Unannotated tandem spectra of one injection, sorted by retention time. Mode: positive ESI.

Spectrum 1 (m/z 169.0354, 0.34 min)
Major [>30%]: 96.0129; 141.0320; 151.9991 | Moderate [5-30%]: 55.0292; 69.0056; 70.0381; 98.0302; 123.0205; 124.0083; 126.0246; 151.0073; 151.0174; 151.0280 | Minor [<5%]: 53.0150; 81.0692; 108.9963; 151.0751; 152.0881

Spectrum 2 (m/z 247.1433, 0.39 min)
Major [>30%]: 82.9463; 104.9929; 112.8953; 114.8932; 186.9961 | Moderate [5-30%]: 164.9496; 188.0675 | Minor [<5%]: 118.0663; 146.0632

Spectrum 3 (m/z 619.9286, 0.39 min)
Major [>30%]: 112.8938; 114.8918; 116.8865; 136.9394; 268.8290; 270.8266; 292.8793; 294.8748; 300.9480; 318.9114; 332.8792; 357.9986; 410.7926; 452.8217 | Moderate [5-30%]: 138.9403; 193.9973; 234.9236; 276.9036; 295.9224; 316.9159; 521.8779; 548.9512

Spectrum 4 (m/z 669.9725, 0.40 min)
Major [>30%]: 112.8969; 136.9403; 268.8318; 284.9734; 292.8737; 294.8721; 308.8462; 472.8542; 474.8521; 489.8307 | Moderate [5-30%]: 218.9442; 234.9146; 278.8997; 293.8828; 296.8603; 316.9213; 317.9254; 332.8900; 464.9551; 473.8520; 530.9825; 571.8304

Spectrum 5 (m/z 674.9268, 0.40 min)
Major [>30%]: 112.8969; 114.8918; 136.9397; 218.9419; 234.9191; 268.8288; 276.8992; 292.8756; 294.8739; 300.9414; 314.9780; 316.9188; 476.8363; 494.7962; 510.7578; 510.9378; 530.8127; 614.7908 | Moderate [5-30%]: 434.8299; 440.9010; 522.8992; 534.8005

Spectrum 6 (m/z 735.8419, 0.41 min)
Major [>30%]: 292.8750; 316.9150; 735.8422 | Moderate [5-30%]: 112.8964; 136.9419; 218.9407; 234.9170; 276.9019; 294.8713; 300.9496; 391.8537; 457.8872; 472.8690; 473.8553; 474.8475; 480.9192; 554.8295; 554.8811; 555.8669; 571.8376; 579.9005; 637.8640

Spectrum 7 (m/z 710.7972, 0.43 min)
Major [>30%]: 284.9687; 316.9232; 514.8747; 546.9536; 612.8474; 710.8054 | Moderate [5-30%]: 136.9408; 218.9434; 234.9142; 292.8721; 300.9426; 318.9197; 334.8918; 366.9733; 414.8953; 432.8499; 448.9706; 464.9492; 512.8780; 514.8508; 530.8173; 530.9954

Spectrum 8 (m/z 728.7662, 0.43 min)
Major [>30%]: 220.9417; 236.9173; 270.8361; 292.8731; 294.8722; 300.9454; 302.9364; 316.9216; 384.9512; 472.8656; 532.8207; 548.9604; 630.7987; 646.9386 | Moderate [5-30%]: 112.8956; 218.9405; 434.8483; 464.9595; 481.9361; 482.9187; 572.8303; 726.4517

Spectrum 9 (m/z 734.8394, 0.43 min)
Major [>30%]: 276.9026; 292.8760; 456.8820; 472.8587; 554.8574; 734.8433 | Moderate [5-30%]: 112.8966; 136.9398; 218.9456; 234.9147; 300.9449; 308.8488; 316.9157; 332.8953; 374.8793; 480.9308; 496.9020; 538.8740; 570.8266; 636.8516; 636.8864; 652.8489

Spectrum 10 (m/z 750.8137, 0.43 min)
Major [>30%]: 292.8760; 472.8553; 554.8552; 570.8311; 652.8344; 750.8148 | Moderate [5-30%]: 112.8958; 136.9396; 234.9144; 276.9015; 300.9426; 316.9193; 332.8911; 390.8528; 398.9247; 456.8815; 480.9297; 488.8337; 496.9022; 578.9009; 594.8736; 628.7881

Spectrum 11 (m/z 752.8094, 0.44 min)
Major [>30%]: 136.9410; 278.9022; 292.8787; 294.8782; 316.9243; 318.9310; 472.8491; 474.8527; 490.8392; 556.8544; 572.8268; 588.8068; 654.8166; 654.8502; 703.4258 | Moderate [5-30%]: 114.8936; 218.9415; 456.8772; 458.8854; 488.8263; 572.8460; 572.9225

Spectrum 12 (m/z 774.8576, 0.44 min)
Major [>30%]: 316.9221; 496.9034; 578.9030; 594.8790; 676.8808; 774.8600 | Moderate [5-30%]: 136.9399; 218.9444; 234.9197; 300.9481; 332.8960; 398.9240; 414.8982; 480.9292; 512.8781; 610.8391 | Minor [<5%]: 202.9672; 382.9573; 480.7585; 595.0354; 610.8781; 676.9099

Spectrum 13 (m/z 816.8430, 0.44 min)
Major [>30%]: 292.8804; 816.8387 | Moderate [5-30%]: 136.9391; 218.9436; 276.8995; 300.9509; 316.9235; 398.9169; 456.8793; 472.8532; 472.8799; 496.8957; 538.8768; 554.8510; 554.8674; 562.9362; 578.9160; 620.8723; 636.8586; 636.8769; 718.8597; 718.8916

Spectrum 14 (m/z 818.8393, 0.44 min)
Major [>30%]: 294.8701; 300.9526; 556.8597; 720.8781; 769.4559; 769.9660; 818.8428 | Moderate [5-30%]: 292.8764; 310.8568; 316.9223; 376.8769; 440.9059; 456.8817; 458.8831; 480.9255; 496.9256; 540.8890; 554.8658; 622.8620; 638.8605; 638.8849; 654.8322

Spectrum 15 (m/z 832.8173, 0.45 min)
Major [>30%]: 292.8750; 316.9203; 554.8577; 832.8135 | Moderate [5-30%]: 234.9184; 276.9029; 308.8571; 398.9184; 414.9034; 456.8781; 472.8477; 472.8614; 488.8325; 496.9146; 538.8796; 570.8308; 594.8691; 652.8284; 652.8688; 734.8308; 734.8580; 791.4632

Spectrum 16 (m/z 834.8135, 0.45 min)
Major [>30%]: 292.8762; 294.8718; 458.8906; 474.8520; 556.8535; 572.8254; 638.8481; 736.8388; 785.4593; 834.8117 | Moderate [5-30%]: 234.9187; 302.9445; 392.8959; 456.8762; 472.8579; 480.9126; 496.8942; 512.8743; 654.8590; 736.8687; 752.8311; 785.4315

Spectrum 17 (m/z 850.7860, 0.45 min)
Major [>30%]: 292.8775; 294.8753; 572.8434; 654.8404; 670.8084; 752.7958; 850.7833 | Moderate [5-30%]: 218.9427; 234.9201; 316.9232; 332.8909; 472.8543; 474.8519; 490.8388; 570.8375; 572.8271; 588.8004; 596.8754; 654.8190; 750.8304; 752.8322; 801.4718

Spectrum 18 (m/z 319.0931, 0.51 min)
Major [>30%]: 136.9408; 138.9389; 319.0936 | Moderate [5-30%]: 94.9301; 176.8740; 218.9488; 220.9375; 220.9496; 236.9126 | Minor [<5%]: 120.9675; 160.9010; 176.9355; 218.9389; 234.9108; 236.9228; 274.8929; 274.9058; 274.9177

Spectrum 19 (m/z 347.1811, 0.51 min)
Major [>30%]: 347.1832 | Moderate [5-30%]: 136.9394; 136.9763; 166.9562 | Minor [<5%]: 138.9747; 265.1141; 287.0483

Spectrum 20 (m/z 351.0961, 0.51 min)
Major [>30%]: 186.9984; 268.9963; 269.0744 | Moderate [5-30%]: 104.9895; 144.9319; 219.1672; 269.0094; 269.0344

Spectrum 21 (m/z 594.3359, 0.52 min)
Major [>30%]: 594.3356 | Minor [<5%]: 283.0489; 577.1480; 588.3987; 592.4521

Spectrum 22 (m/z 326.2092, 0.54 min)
Major [>30%]: 326.2067 | Moderate [5-30%]: 273.1926; 309.2220 | Minor [<5%]: 59.0517

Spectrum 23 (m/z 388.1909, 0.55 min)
Major [>30%]: 105.0703; 106.0733 | Moderate [5-30%]: 119.0507; 121.0667; 147.0636; 268.1303; 371.3161 | Minor [<5%]: 79.0618; 83.0526; 106.1195; 122.0695; 241.1792; 267.1233; 371.2794

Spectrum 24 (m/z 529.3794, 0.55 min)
Major [>30%]: 267.0822; 520.8656; 529.3824 | Moderate [5-30%]: 133.0856; 143.1133; 283.0474; 453.1523; 454.1810; 455.1875 | Minor [<5%]: 455.1694; 469.1758

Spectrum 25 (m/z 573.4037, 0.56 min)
Major [>30%]: 573.4043 | Moderate [5-30%]: 133.0848; 145.1200; 371.2155; 409.1577; 513.1727; 564.8848; 564.9233 | Minor [<5%]: 89.0631; 189.1460; 425.1209

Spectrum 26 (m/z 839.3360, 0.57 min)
Major [>30%]: 453.1655 | Moderate [5-30%]: 425.1340; 839.3338

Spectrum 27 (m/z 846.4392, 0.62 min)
Major [>30%]: 415.2087; 432.2355 | Moderate [5-30%]: 119.0856; 281.1369; 846.4370 | Minor [<5%]: 135.0804

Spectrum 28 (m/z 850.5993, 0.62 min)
Major [>30%]: 850.5990 | Moderate [5-30%]: 119.0852; 415.2081; 416.2127; 417.2132; 418.2167; 419.2220; 433.2360; 434.2459; 435.2424 | Minor [<5%]: 120.0872; 135.0796; 281.1324; 282.1466; 283.1409; 284.1454; 432.2329; 436.2516; 437.1951; 833.5532; 833.6009; 847.8466

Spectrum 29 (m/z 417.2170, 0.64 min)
Major [>30%]: 119.0860; 120.0890; 417.2131 | Moderate [5-30%]: 121.0915 | Minor [<5%]: 91.0553; 117.0723; 133.0649; 135.0810; 136.0839; 281.1399; 283.1488

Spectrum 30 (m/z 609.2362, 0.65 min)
Major [>30%]: 195.0355; 609.2368 | Moderate [5-30%]: 116.9678 | Minor [<5%]: 134.9765

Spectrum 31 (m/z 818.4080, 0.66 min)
Major [>30%]: 415.2096; 432.2355 | Moderate [5-30%]: 119.0854; 281.1397; 387.1795; 404.2058; 818.4040 | Minor [<5%]: 135.0791

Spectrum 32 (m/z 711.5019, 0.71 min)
Major [>30%]: 437.1919; 453.1643; 711.5002 | Moderate [5-30%]: 279.0949; 280.0967; 415.2065; 416.2120; 432.2307; 433.2451; 438.1926; 454.1702; 455.1693; 709.1210 | Minor [<5%]: 702.9814

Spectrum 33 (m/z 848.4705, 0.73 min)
Major [>30%]: 415.2103; 416.2140; 417.2166; 432.2365; 433.2402; 434.2426 | Moderate [5-30%]: 119.0854; 120.0887; 281.1373 | Minor [<5%]: 135.0804; 282.1405

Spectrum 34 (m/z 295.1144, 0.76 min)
Major [>30%]: 105.0720; 133.0644 | Moderate [5-30%]: 99.0434; 151.0770; 175.1058; 222.1186; 237.0731; 237.0856; 277.2126 | Minor [<5%]: 71.0516; 116.9729

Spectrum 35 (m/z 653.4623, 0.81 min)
Major [>30%]: 653.4626 | Moderate [5-30%]: 437.1819; 453.1679 | Minor [<5%]: 59.0516; 89.0631; 101.0951; 103.0676; 117.0966; 131.1072; 133.0869; 145.1252; 159.1410; 189.1499; 203.1658; 217.1796; 238.0817; 279.1744; 358.7641; 593.1055; 593.1699; 644.9597; 644.9816

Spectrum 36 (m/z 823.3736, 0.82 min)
Major [>30%]: 437.1920; 823.3713 | Moderate [5-30%]: 409.1722; 453.1591; 454.1748; 455.1678

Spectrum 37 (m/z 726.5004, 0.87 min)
Major [>30%]: 415.2064; 726.5070 | Minor [<5%]: 59.0591; 87.0822; 89.0549; 89.0607; 133.0884; 135.0887; 145.1245; 159.1380; 203.1630; 235.1292; 281.1306; 295.1030; 311.1860; 312.1537; 312.1694; 312.1989; 432.2281; 432.2514; 437.1898; 453.1806

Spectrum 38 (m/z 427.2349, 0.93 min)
Major [>30%]: 59.0631; 427.2344 | Moderate [5-30%]: 410.3145 | Minor [<5%]: 101.0601; 103.0778; 119.0815; 119.0858; 159.1366; 173.1555; 283.1737; 284.1703; 324.3164; 410.2891; 410.3288; 410.3892

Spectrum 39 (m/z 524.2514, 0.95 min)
Major [>30%]: 451.1615 | Moderate [5-30%]: 331.1285; 387.1925; 395.0984; 433.1480; 507.2168; 524.2557 | Minor [<5%]: 339.0309; 377.0894; 394.0917; 450.1445

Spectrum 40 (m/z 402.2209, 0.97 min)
Major [>30%]: 133.0655; 251.1286 | Moderate [5-30%]: 385.2019 | Minor [<5%]: 105.0713; 171.1171; 235.1319; 321.1893

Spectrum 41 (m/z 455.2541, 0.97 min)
Major [>30%]: 59.0635; 455.2534

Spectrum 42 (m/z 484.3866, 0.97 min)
Major [>30%]: 431.3546; 449.3650; 467.3625; 484.3806 | Moderate [5-30%]: 59.0545; 159.1359; 173.1554; 217.1845; 275.2256; 290.2702; 291.2336; 389.3426; 403.3574; 413.3444 | Minor [<5%]: 103.0778; 115.1119; 133.0998; 287.2331; 317.2456; 333.2721; 333.2901; 385.3578

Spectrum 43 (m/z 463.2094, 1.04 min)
Major [>30%]: 463.2112 | Moderate [5-30%]: 59.0637; 422.1754; 446.1172 | Minor [<5%]: 120.0901; 147.0700; 195.0319; 223.1729; 227.0201; 342.0075; 342.0284; 386.1835; 403.1437; 403.2119; 409.3220; 417.2334; 418.2247; 427.3112; 428.2268; 430.0853; 433.1880; 445.3377

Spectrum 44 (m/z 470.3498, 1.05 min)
Major [>30%]: 389.3373; 417.3345; 435.3431; 453.3490; 461.8342 | Moderate [5-30%]: 59.0520; 89.0620; 159.1376; 184.0710; 185.0729; 186.0823; 205.1422; 215.2042; 219.1528; 291.2612; 319.1554; 319.2545; 327.1963; 391.3508; 393.3428; 399.3208; 407.3477

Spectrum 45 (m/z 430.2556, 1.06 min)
Major [>30%]: 133.0648; 251.1298; 385.1967 | Moderate [5-30%]: 113.0675; 119.0866; 279.1138; 279.1303; 395.1840; 413.1743; 413.2009; 413.2245 | Minor [<5%]: 57.0733; 107.0889; 377.3102

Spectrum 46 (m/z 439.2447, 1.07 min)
Major [>30%]: 119.0876; 261.1133; 439.2452 | Moderate [5-30%]: 83.0594; 111.0484; 133.0629; 133.0720; 305.1751 | Minor [<5%]: 214.9538

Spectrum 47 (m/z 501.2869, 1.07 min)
Major [>30%]: 501.2926 | Moderate [5-30%]: 59.0631 | Minor [<5%]: 360.2558

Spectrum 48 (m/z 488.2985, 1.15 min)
Major [>30%]: 119.0821; 277.0974; 319.1586; 337.1702; 415.2010; 415.2193; 471.3529; 488.2955 | Moderate [5-30%]: 133.0641; 291.1567; 379.2274; 471.2912; 471.3216 | Minor [<5%]: 135.0784

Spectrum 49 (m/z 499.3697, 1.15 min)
Major [>30%]: 490.8548; 499.3645 | Moderate [5-30%]: 59.0632; 89.0586; 115.1099; 177.1093 | Minor [<5%]: 191.1294

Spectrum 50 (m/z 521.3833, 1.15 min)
Major [>30%]: 512.8733; 521.3804 | Moderate [5-30%]: 59.0501; 435.3039; 504.2290 | Minor [<5%]: 159.1419; 504.2087

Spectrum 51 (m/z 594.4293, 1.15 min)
Major [>30%]: 594.4308 | Moderate [5-30%]: 577.2694; 585.9157 | Minor [<5%]: 59.0511; 101.0986; 103.0757; 119.0843; 135.0785; 145.1175; 161.1144; 177.1122; 191.1212; 205.0920; 205.1465; 279.1661; 299.2690; 365.7815; 443.2029; 467.1595; 514.3574; 577.2918; 586.4067

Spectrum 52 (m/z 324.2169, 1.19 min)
Major [>30%]: 149.0242; 205.0842; 246.0943; 279.0921; 279.1587; 324.2142 | Moderate [5-30%]: 57.0721; 201.0456; 265.1188 | Minor [<5%]: 115.0773

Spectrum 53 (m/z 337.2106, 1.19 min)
Major [>30%]: 59.0636; 337.2149 | Moderate [5-30%]: 105.0689; 133.0675; 187.1109; 217.0050; 256.9617; 277.0279; 279.0970 | Minor [<5%]: 130.8950

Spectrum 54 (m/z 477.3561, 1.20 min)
Major [>30%]: 477.3506 | Moderate [5-30%]: 87.0864; 419.1859; 441.3361; 468.8276 | Minor [<5%]: 115.1106; 165.0904

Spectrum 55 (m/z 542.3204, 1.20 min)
Major [>30%]: 525.1749; 542.3174 | Moderate [5-30%]: 184.0734; 247.2258; 483.2568; 525.3890 | Minor [<5%]: 59.0502; 104.1105; 173.1557; 258.1088; 264.2567; 279.1614; 359.2760; 483.2419

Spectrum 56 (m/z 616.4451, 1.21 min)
Major [>30%]: 616.4532 | Moderate [5-30%]: 556.2432; 557.1504; 557.1922 | Minor [<5%]: 89.0619; 133.0825; 145.1222; 159.1401; 173.1508; 274.2763; 496.1680; 599.4277

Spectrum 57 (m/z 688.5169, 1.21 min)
Major [>30%]: 688.5153 | Moderate [5-30%]: 274.2746; 653.2998 | Minor [<5%]: 59.0515; 115.1099; 173.1582; 217.1802; 274.2630; 379.2756; 494.3145; 597.2425; 671.3149; 671.4787

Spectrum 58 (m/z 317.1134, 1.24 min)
Major [>30%]: 317.1150 | Moderate [5-30%]: 136.9293; 137.1317; 149.0332; 196.9471; 246.2240; 256.9686; 274.9765; 282.2499; 300.2548; 300.2706 | Minor [<5%]: 95.0854; 98.9708; 152.1541; 196.9139

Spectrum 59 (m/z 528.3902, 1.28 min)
Major [>30%]: 511.3915; 528.3944 | Moderate [5-30%]: 103.0720; 279.2331; 343.2673; 351.2522; 415.2120; 447.3707; 457.3563; 475.3804; 493.3842; 511.3432 | Minor [<5%]: 89.0604; 117.0873; 135.0839; 145.1263; 233.1759; 295.2454; 387.2910; 457.3753; 498.3661; 519.8882

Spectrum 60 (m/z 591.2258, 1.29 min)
Major [>30%]: 195.0357 | Moderate [5-30%]: 116.9676; 393.0874; 449.1381; 532.2496 | Minor [<5%]: 59.0621; 134.9757; 591.2285

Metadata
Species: Homo sapiens
Time: 3 months
Material: serum
Clinical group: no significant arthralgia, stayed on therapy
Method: positive mode
Treatment: aromatase inhibitor therapy
Title: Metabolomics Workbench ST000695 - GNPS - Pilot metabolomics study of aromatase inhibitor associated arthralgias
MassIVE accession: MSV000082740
